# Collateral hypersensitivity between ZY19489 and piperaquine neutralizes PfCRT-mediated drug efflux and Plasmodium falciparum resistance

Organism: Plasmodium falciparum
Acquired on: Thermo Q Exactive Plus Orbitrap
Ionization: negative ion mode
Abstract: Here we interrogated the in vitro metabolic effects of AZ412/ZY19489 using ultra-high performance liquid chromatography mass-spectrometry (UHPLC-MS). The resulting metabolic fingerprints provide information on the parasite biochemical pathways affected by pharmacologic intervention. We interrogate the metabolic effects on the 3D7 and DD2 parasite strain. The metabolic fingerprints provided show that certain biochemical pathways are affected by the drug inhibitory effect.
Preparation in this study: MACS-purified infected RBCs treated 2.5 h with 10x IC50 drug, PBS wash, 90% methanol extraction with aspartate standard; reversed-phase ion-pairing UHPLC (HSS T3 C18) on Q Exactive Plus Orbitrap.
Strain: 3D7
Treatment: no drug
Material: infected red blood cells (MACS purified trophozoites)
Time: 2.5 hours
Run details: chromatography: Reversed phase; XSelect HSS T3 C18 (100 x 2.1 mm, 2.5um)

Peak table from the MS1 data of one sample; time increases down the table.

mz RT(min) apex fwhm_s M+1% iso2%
87.046 0.20 7.2e4 3 - -
87.044 0.20 5.8e4 5 - -
239.129 0.22 7.4e4 4 - -
248.187 0.27 1.2e5 29 16 10
239.129 0.28 8.4e4 7 21 -
308.209 0.35 3.0e5 29 - -
239.129 0.43 7.9e4 7 - -
186.077 0.57 7.1e4 9 - -
239.129 0.62 7.3e4 4 - -
239.129 0.71 7.6e4 6 16 -
243.900 0.75 6.2e4 8 - -
187.010 0.85 1.1e5 4 13 17
201.026 0.86 4.4e5 5 6 15
324.178 0.86 1.4e5 36 - -
283.029 0.90 7.7e4 19 - -
143.992 0.90 7.2e4 13 - -
276.992 0.91 6.4e4 11 - -
209.005 0.99 4.1e5 24 - -
280.141 1.01 1.7e5 42 14 -
388.986 1.12 1.1e5 19 - -
225.113 1.12 6.7e4 2 - -
220.119 1.14 1.3e5 59 - -
141.029 1.14 1.1e5 6 - -
141.000 1.14 1.1e5 13 - -
174.957 1.15 6.2e4 5 - -
404.004 1.16 1.3e5 9 26 -
210.000 1.17 1.6e5 12 - -
418.975 1.17 1.4e5 9 - -
292.003 1.17 1.3e5 10 - -
552.992 1.17 8.8e4 15 - -
374.007 1.17 7.9e4 11 - -
634.995 1.17 7.1e4 15 - -
716.999 1.17 6.1e4 15 - -
238.994 1.18 5.4e5 13 7 8
127.002 1.18 5.4e5 25 6 -
169.049 1.18 4.1e5 21 - -
455.015 1.18 2.0e5 20 13 -
664.985 1.18 1.5e5 8 26 -
404.999 1.18 9.5e4 11 - -
357.157 1.18 8.2e4 114 - -
225.114 1.18 6.4e4 6 - -
649.011 1.19 5.4e5 8 21 7
291.008 1.19 5.0e5 23 - -
731.014 1.19 4.3e5 7 21 -
127.997 1.19 3.9e5 9 - -
797.044 1.19 3.0e5 7 25 -
537.018 1.19 1.9e5 17 15 -
500.978 1.19 1.3e5 9 15 22
251.052 1.19 1.3e5 20 - -
619.021 1.19 1.2e5 15 - -
746.988 1.19 1.2e5 8 25 -
333.055 1.19 1.1e5 11 - -
336.972 1.19 1.0e5 12 - -
701.025 1.19 9.6e4 11 - -
306.982 1.19 9.4e4 21 - -
470.988 1.19 9.0e4 17 - -
248.187 1.19 7.8e4 19 - -
415.059 1.19 7.5e4 10 - -
373.011 1.20 3.7e5 21 - -
582.982 1.20 1.5e5 9 20 -
340.199 1.20 5.8e4 11 - -
255.108 1.21 1.3e5 5 - -
337.112 1.21 6.0e4 5 - -
250.166 1.22 4.0e5 4 10 -
308.209 1.22 2.9e5 17 - -
236.066 1.22 7.9e4 5 - -
173.105 1.23 2.7e5 5 - -
280.177 1.23 2.2e5 17 17 -
154.063 1.23 1.6e5 5 - -
184.059 1.23 7.9e4 4 - -
381.010 1.25 6.0e4 7 - -
299.007 1.26 1.2e5 5 - -
217.003 1.27 2.7e5 6 8 -
213.050 1.29 1.9e5 3 - -
186.039 1.29 1.3e5 4 - -
156.028 1.29 8.8e4 3 - -
131.046 1.30 5.8e5 4 5 -
227.065 1.30 2.3e5 3 - -
104.036 1.30 1.5e5 5 - -
305.080 1.31 9.5e4 4 - -
401.099 1.31 8.1e4 4 - -
391.128 1.31 7.2e4 3 - -
364.117 1.31 6.2e4 3 - -
369.146 1.32 1.5e5 4 - -
405.144 1.32 1.5e5 4 13 -
335.069 1.32 8.0e4 4 - -
497.173 1.33 6.1e5 6 15 8
333.080 1.33 5.7e4 4 - -
383.162 1.34 6.0e5 4 11 4
131.046 1.34 3.0e5 4 - -
238.092 1.34 2.2e5 5 - -
713.291 1.35 2.1e5 5 29 12
238.089 1.35 2.0e5 9 - -
118.051 1.35 1.5e5 8 - -
735.273 1.35 1.2e5 6 29 -
237.086 1.37 2.6e5 7 - -
130.051 1.37 1.7e5 8 - -
89.024 1.38 4.5e5 13 - -
325.126 1.38 2.0e5 6 14 -
378.112 1.38 1.6e5 13 - -
113.025 1.39 2.8e5 8 - -
180.060 1.39 2.2e5 8 21 -
240.081 1.39 1.7e5 8 19 -
658.258 1.39 1.1e5 8 30 -
327.142 1.39 9.8e4 6 14 -
237.128 1.39 5.7e4 6 - -
359.120 1.41 8.9e4 7 - -
217.049 1.41 6.9e4 11 - -
161.046 1.42 4.2e5 8 - -
143.035 1.42 2.6e5 8 9 -
225.062 1.42 2.4e5 11 - -
244.068 1.42 2.4e5 8 - -
119.035 1.42 2.4e5 9 - -
227.078 1.42 1.6e5 9 - -
226.057 1.42 1.2e5 7 - -
131.035 1.42 1.0e5 9 - -
320.076 1.42 9.4e4 13 - -
370.141 1.42 6.8e4 7 - -
422.144 1.42 6.7e4 12 - -
322.092 1.42 6.5e4 11 - -
321.081 1.42 6.5e4 11 - -
419.160 1.42 6.1e4 7 - -
371.138 1.43 2.6e5 7 13 -
101.025 1.43 1.8e5 11 - -
369.122 1.46 8.5e4 7 - -
151.061 1.47 1.5e5 7 - -
242.052 1.47 1.3e5 10 - -
239.129 1.47 9.5e4 37 - -
294.120 1.47 8.0e4 4 - -
296.136 1.47 5.8e4 7 - -
223.083 1.51 4.1e5 5 10 -
420.159 1.51 2.2e5 15 12 -
401.161 1.51 7.5e4 4 - -
305.080 1.51 6.0e4 7 - -
163.061 1.52 5.0e5 4 7 -
209.067 1.52 9.4e4 4 - -
156.991 1.54 1.2e5 12 - -
225.098 1.54 8.5e4 6 - -
223.021 1.54 7.0e4 11 - -
165.077 1.54 7.0e4 6 - -
229.060 1.55 6.4e4 13 - -
243.084 1.57 1.5e5 13 - -
168.043 1.58 5.0e5 13 5 -
222.015 1.58 1.1e5 14 - -
127.002 1.58 9.0e4 44 - -
219.143 1.58 6.1e4 5 - -
228.065 1.60 3.4e5 14 - -
324.084 1.60 8.4e4 13 - -
239.129 1.60 7.9e4 5 - -
323.079 1.63 1.8e5 11 - -
219.144 1.67 6.6e4 5 - -
239.129 1.72 8.2e4 7 - -
219.143 1.72 6.4e4 3 - -
239.129 1.76 8.2e4 3 - -
219.144 1.84 6.8e4 8 - -
225.114 1.89 6.8e4 58 - -
239.129 1.90 9.9e4 13 - -
219.144 1.96 7.2e4 29 - -
415.184 2.06 6.6e4 6 20 -
148.044 2.11 4.2e5 12 13 5
217.003 2.21 5.0e5 119 - -
239.129 2.21 9.6e4 8 - -
225.114 2.22 6.2e4 14 - -
239.129 2.26 9.9e4 24 - -
202.988 2.37 1.4e5 115 - -
219.144 2.42 6.2e4 12 - -
387.118 2.48 7.6e4 20 13 -
225.114 2.63 6.4e4 52 - -
219.143 2.63 6.1e4 5 - -
212.091 2.65 1.1e5 26 - -
198.075 2.65 6.4e4 26 - -
239.129 2.71 9.8e4 8 - -
239.129 2.83 8.9e4 3 - -
226.076 2.91 8.3e4 13 - -
239.129 2.95 9.0e4 11 - -
239.129 3.08 9.4e4 3 - -
189.052 3.10 7.8e4 8 - -
239.129 3.12 1.0e5 3 - -
239.129 3.33 1.0e5 6 - -
143.108 3.36 6.1e5 349 - -
219.144 3.36 6.7e4 54 - -
146.043 3.49 9.5e4 3 - -
337.064 3.50 5.9e4 15 - -
244.014 3.51 1.0e5 20 - -
245.972 3.53 1.4e5 10 - -
331.047 3.53 1.3e5 13 15 -
239.129 3.53 1.1e5 26 - -
147.043 3.53 8.3e4 11 - -
128.036 3.54 3.4e5 12 6 -
102.056 3.54 2.3e5 12 - -
293.100 3.54 2.0e5 9 - -
478.100 3.54 6.1e4 9 - -
146.050 3.57 5.8e4 9 - -
219.143 3.62 5.8e4 8 - -
228.049 3.63 1.5e5 20 - -
168.028 3.63 8.1e4 21 - -
214.034 3.65 6.1e4 23 - -
239.129 3.79 1.1e5 8 - -
229.083 3.81 3.1e5 11 11 -
239.129 4.02 1.1e5 20 - -
